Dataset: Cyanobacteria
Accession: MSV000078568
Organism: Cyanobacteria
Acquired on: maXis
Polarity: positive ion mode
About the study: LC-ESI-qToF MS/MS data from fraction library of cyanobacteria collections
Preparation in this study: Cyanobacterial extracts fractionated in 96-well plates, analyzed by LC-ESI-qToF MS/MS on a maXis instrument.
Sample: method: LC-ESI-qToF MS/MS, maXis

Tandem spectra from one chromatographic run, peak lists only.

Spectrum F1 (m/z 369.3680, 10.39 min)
324.3262 100, 325.3282 38, 163.0044 15, 326.3170 13, 103.1242 13, 280.0757 13, 232.9712 13, 213.1686 12, 367.2371 12, 365.9547 11

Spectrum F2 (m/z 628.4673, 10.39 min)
485.3495 100, 611.5083 94, 625.3892 92, 215.1344 84, 626.7185 77, 498.1983 71, 561.1331 70, 119.0510 66, 555.4105 66, 149.0992 64

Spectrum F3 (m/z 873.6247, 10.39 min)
522.5988 100, 535.3434 93, 871.6516 93, 226.9497 82, 158.9694 80, 870.6488 74, 183.1180 71, 272.1396 71, 286.0826 66, 830.6157 66

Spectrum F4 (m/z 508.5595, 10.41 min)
441.2917 100, 421.2178 75, 437.2325 75, 505.3456 72, 371.1588 63, 506.5296 59, 176.1539 55, 226.9496 55, 305.0374 52, 342.3519 52

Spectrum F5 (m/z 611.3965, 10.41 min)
609.3053 100, 576.3821 55, 122.0949 38, 343.2198 37, 359.2129 34, 609.3666 33, 608.5276 32, 608.3730 30, 397.3019 26, 549.2850 26

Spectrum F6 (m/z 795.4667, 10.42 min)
493.2793 100, 543.2854 88, 793.5418 80, 519.2850 50, 517.2761 48, 727.4500 48, 226.9493 40, 792.5151 38, 309.2419 35, 791.5613 34

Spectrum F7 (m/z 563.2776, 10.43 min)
535.3010 100, 435.2552 78, 461.2352 71, 535.2722 51, 561.3934 42, 447.2177 41, 362.9292 40, 436.2541 38, 158.9638 35, 536.2734 33

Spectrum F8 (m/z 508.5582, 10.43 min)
226.9507 100, 442.2990 98, 506.3053 77, 505.3369 76, 441.2996 72, 506.3679 66, 227.9561 65, 307.8945 59, 438.2432 55, 224.0816 51

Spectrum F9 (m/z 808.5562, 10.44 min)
226.9528 100, 146.1125 77, 805.5573 73, 297.1233 60, 135.0042 59, 736.5163 59, 683.4475 57, 737.5461 57, 745.5438 57, 205.1932 56

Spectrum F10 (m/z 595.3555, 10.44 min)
243.1185 100, 592.4568 83, 424.3601 82, 525.2939 66, 593.4803 61, 547.2531 57, 593.4393 53, 535.2795 52, 593.5377 50, 456.8402 48

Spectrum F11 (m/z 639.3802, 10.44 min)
283.2646 100, 637.5279 85, 635.4841 80, 636.4767 75, 573.4664 70, 637.4579 61, 569.3154 57, 158.9657 55, 637.3439 51, 287.1911 50

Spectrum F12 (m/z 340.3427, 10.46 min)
127.9782 100, 338.2511 95, 323.1822 91, 338.1962 90, 301.0015 86, 305.2250 83, 143.0184 76, 205.0703 75, 296.2897 73, 326.1692 69

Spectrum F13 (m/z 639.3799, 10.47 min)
636.4791 100, 635.4755 97, 569.3195 76, 283.2659 68, 636.3498 66, 637.5316 66, 115.0783 50, 276.1591 47, 461.2333 46, 637.4740 44

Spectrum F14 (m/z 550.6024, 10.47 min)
481.2610 100, 547.4216 96, 509.9889 46, 292.2207 39, 225.0416 37, 229.1171 37, 292.2445 36, 252.2506 34, 531.3716 34, 518.8356 34

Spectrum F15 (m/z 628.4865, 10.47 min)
626.4080 100, 626.4949 91, 611.4853 89, 625.5010 85, 198.1168 83, 256.1936 81, 317.2032 81, 625.4128 75, 544.4659 74, 486.3549 70

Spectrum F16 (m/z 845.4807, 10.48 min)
543.2899 100, 544.2909 39, 427.2823 30, 226.9558 24, 441.2956 23, 442.2953 18, 842.5867 16, 294.9442 14, 426.2902 12, 243.0925 11

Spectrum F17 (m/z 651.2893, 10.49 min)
578.2889 100, 649.4493 82, 463.2126 61, 478.2198 43, 579.2809 38, 549.2416 36, 604.4452 36, 648.4499 36, 183.0606 35, 580.2940 35

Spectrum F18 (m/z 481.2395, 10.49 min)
441.2979 100, 442.2953 35, 479.3385 24, 459.3062 13, 447.4276 12, 138.0543 11, 479.2645 11, 448.4273 10, 464.3528 10, 301.9749 9

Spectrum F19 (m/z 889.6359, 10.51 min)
523.3240 100, 524.3245 59, 539.2259 54, 886.5581 52, 226.9511 49, 887.5737 48, 587.3347 46, 607.4087 44, 48.9548 43, 361.2935 41

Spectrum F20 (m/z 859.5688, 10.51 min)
441.2979 100, 442.3010 32, 795.5038 12, 493.2785 10, 226.9512 9, 796.5103 8, 443.3189 7, 315.1545 7, 791.5508 6, 584.3013 6

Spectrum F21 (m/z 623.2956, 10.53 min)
577.2791 100, 578.2853 72, 549.2873 50, 550.2917 43, 595.3134 34, 476.2251 32, 449.2329 29, 200.1307 24, 503.2294 24, 621.4029 23

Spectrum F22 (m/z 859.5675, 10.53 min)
441.2974 100, 442.3019 28, 443.3037 8, 795.5031 6, 315.1635 4, 226.9530 4

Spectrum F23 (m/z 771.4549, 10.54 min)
226.9500 100, 566.8867 48, 362.9302 38, 631.8307 31, 227.9562 26, 336.7345 25, 634.8769 25, 689.5460 25, 430.9115 24, 754.5139 24

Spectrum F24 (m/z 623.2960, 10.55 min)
577.2819 100, 549.2872 89, 578.2883 64, 476.2206 48, 620.3994 30, 579.2934 29, 359.2442 28, 621.4286 23, 420.2284 19, 503.2472 18

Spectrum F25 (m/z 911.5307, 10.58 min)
494.5693 100, 657.3467 92, 909.6346 89, 658.3522 64, 430.9117 58, 362.9195 51, 749.5190 46, 566.8940 45, 226.9501 40, 496.5538 38

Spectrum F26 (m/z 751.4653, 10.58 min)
749.5176 100, 747.8540 19, 495.2916 18, 496.2894 10, 226.9492 10, 293.0925 9, 447.9279 9, 499.3359 9, 267.9697 8, 337.2493 8

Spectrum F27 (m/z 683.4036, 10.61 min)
681.3313 100, 593.2745 77, 681.5262 59, 575.2645 48, 681.4537 46, 680.4984 42, 504.2504 41, 549.2936 41, 679.5013 39, 613.3428 37

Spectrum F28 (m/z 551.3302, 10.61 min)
481.2607 100, 548.4301 92, 549.3583 80, 482.2576 70, 548.6047 61, 478.2696 60, 548.3871 59, 399.2277 53, 466.4189 53, 156.0717 52

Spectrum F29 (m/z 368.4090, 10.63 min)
310.3102 100, 324.3244 86, 265.1133 66, 157.0204 61, 309.0543 61, 350.2656 60, 203.1028 55, 366.2775 55, 228.1299 52, 366.1937 52

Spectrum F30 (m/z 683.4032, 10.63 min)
679.5063 100, 613.3420 93, 681.3340 90, 680.5687 89, 597.3214 80, 681.3819 72, 680.4721 69, 226.9471 65, 619.5139 55, 546.4551 54

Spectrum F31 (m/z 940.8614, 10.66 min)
522.5936 100, 523.5984 54, 226.9522 26, 524.6013 16, 430.9038 11, 937.7180 9, 295.3485 7, 337.1356 7, 420.3153 7, 635.5566 7

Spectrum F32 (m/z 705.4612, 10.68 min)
226.9529 100, 430.9132 75, 362.9306 53, 423.3900 44, 424.3972 44, 498.8972 39, 702.5369 38, 566.8859 36, 687.6276 35, 703.4746 35

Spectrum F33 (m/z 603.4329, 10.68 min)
601.4247 100, 133.0916 88, 601.4776 86, 469.9312 81, 136.0767 64, 218.0747 62, 587.4465 62, 442.3097 61, 443.2142 60, 453.7333 59

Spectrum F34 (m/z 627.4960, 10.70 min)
200.1323 100, 625.4330 95, 624.3818 51, 214.1447 48, 317.2009 46, 165.1403 45, 623.4138 41, 96.0764 39, 124.1152 38, 352.9003 37

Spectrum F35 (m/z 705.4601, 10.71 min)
226.9515 100, 663.4775 93, 339.2885 79, 430.9162 67, 362.9243 66, 566.8962 52, 158.9634 45, 703.5323 45, 701.4991 44, 703.5899 42

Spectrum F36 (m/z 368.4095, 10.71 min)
324.3275 100, 300.9635 81, 366.1940 77, 232.9799 75, 326.3453 75, 152.9894 73, 202.0493 73, 297.2155 70, 308.1944 69, 201.0406 63

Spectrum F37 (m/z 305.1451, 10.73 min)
303.1389 100, 210.0822 49, 303.0990 47, 303.2049 46, 186.1273 37, 236.9793 34, 172.9880 31

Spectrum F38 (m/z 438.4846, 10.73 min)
371.1634 100, 372.1720 81, 215.2625 64, 259.0728 61, 149.0253 60, 329.1375 60, 418.0989 59, 217.1118 58, 214.2623 56, 275.2669 55

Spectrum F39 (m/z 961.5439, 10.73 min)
659.3579 100, 226.9497 43, 705.3522 37, 441.3035 32, 313.2776 31, 889.6804 31, 523.3409 30, 301.2121 29, 890.6624 29, 799.5363 24

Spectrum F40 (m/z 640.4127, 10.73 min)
638.4838 100, 572.4461 97, 570.3082 69, 638.4496 69, 569.3191 68, 637.2788 63, 637.5731 63, 637.3562 56, 620.6343 54, 638.4646 54

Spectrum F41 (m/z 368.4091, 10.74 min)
324.3283 100, 366.3742 94, 350.2808 87, 201.0435 59, 286.9580 58, 162.0477 49, 325.3234 47, 302.2146 44, 366.3159 44, 321.1319 42

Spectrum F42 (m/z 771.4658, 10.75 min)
517.2762 100, 498.9004 70, 226.9494 69, 430.9171 59, 495.2904 55, 158.9637 44, 769.5128 39, 566.8881 34, 518.2803 31, 311.2537 30

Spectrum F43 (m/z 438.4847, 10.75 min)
371.1653 100, 214.2506 86, 162.9076 62, 315.1521 61, 401.9445 60, 149.0254 55, 338.2914 52, 398.3180 52, 229.0719 51, 341.2040 51

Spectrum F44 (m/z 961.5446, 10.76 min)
659.3599 100, 958.6821 68, 890.6703 57, 441.2935 56, 707.3579 49, 705.3428 48, 547.4442 47, 142.9447 45, 136.1232 44, 546.4926 43

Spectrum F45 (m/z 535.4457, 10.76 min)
226.9527 100, 533.3751 100, 265.9667 86, 119.0313 63, 237.1295 63, 492.5370 63, 160.1381 62, 407.2525 62, 90.9786 59, 262.8567 58

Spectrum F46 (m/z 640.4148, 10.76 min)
570.4486 100, 226.9510 79, 637.4684 69, 283.2592 67, 569.3197 67, 571.4517 62, 572.4557 60, 571.2993 58, 637.5143 52, 427.3090 50

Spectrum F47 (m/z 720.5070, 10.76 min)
582.4572 100, 718.8139 95, 467.2490 84, 556.5145 82, 656.4310 73, 247.2069 67, 718.4309 65, 716.8278 64, 717.4700 64, 650.8953 62

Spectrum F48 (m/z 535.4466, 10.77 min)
533.3818 100, 532.8568 92, 465.2130 59, 451.7859 53, 533.8511 53, 122.0994 50, 455.3137 46, 226.9550 46, 401.9457 46, 444.8124 44

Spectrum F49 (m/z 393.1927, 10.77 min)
390.2768 100, 168.0405 98, 112.0500 95, 149.0231 93, 338.7312 87, 145.0463 84, 373.2314 80, 320.2912 76, 163.1085 73, 391.2721 71

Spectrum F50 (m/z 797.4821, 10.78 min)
519.2935 100, 158.9637 80, 795.5297 79, 795.5843 63, 520.2974 58, 680.4383 50, 384.3940 49, 794.5679 48, 350.3073 44, 201.1623 42

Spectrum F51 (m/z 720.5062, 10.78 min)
226.9537 100, 717.4307 67, 718.8239 67, 495.2949 57, 468.2566 56, 129.9899 52, 311.2550 49, 163.1111 49, 430.9248 48, 496.2953 47

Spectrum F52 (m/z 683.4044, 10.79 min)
668.5393 100, 681.3701 94, 679.5761 85, 263.1248 83, 680.5812 83, 569.3371 72, 613.3345 70, 524.5043 68, 549.3534 68, 560.2737 68

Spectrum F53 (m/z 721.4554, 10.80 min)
495.2945 100, 467.2587 49, 496.2915 30, 447.9006 29, 311.2585 27, 283.2266 24, 718.8169 23, 719.4848 23, 719.5016 22, 468.2652 20

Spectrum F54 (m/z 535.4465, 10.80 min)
533.3792 100, 255.0854 40, 283.2248 30, 519.4487 30, 311.2613 23, 502.4701 17, 312.2641 17, 533.2176 14, 520.4702 14, 265.9655 14

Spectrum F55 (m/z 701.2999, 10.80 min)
226.9538 100, 430.9143 99, 541.2255 77, 680.5303 52, 283.2289 47, 518.4886 45, 699.4948 44, 566.8855 42, 556.2468 42, 339.2846 39

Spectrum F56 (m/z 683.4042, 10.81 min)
680.5673 100, 634.3335 99, 559.2719 91, 226.9504 76, 680.4429 73, 214.0875 69, 567.3155 69, 613.3353 69, 428.2846 66, 247.1344 65

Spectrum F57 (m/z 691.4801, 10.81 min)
311.2976 100, 226.9557 71, 689.5605 70, 689.5141 66, 420.8829 61, 689.4337 60, 114.1388 55, 271.0720 48, 206.1319 46, 272.0854 45

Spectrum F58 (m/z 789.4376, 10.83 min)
721.4830 100, 722.4891 42, 723.4827 28, 495.2912 11, 785.5031 9, 226.9545 9, 786.5944 8, 467.2568 7, 787.5106 7, 468.2660 7

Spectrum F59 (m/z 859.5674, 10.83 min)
441.2959 100, 721.4847 44, 442.2998 35, 722.4915 28, 438.5004 15, 857.6008 15, 315.1526 13, 226.9540 10, 439.5064 9, 856.6692 8

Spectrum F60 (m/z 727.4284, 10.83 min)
723.4979 100, 685.4321 48, 724.4959 45, 379.9232 44, 594.4560 37, 725.4988 37, 469.2513 35, 725.5720 33, 459.2998 31, 725.3578 31
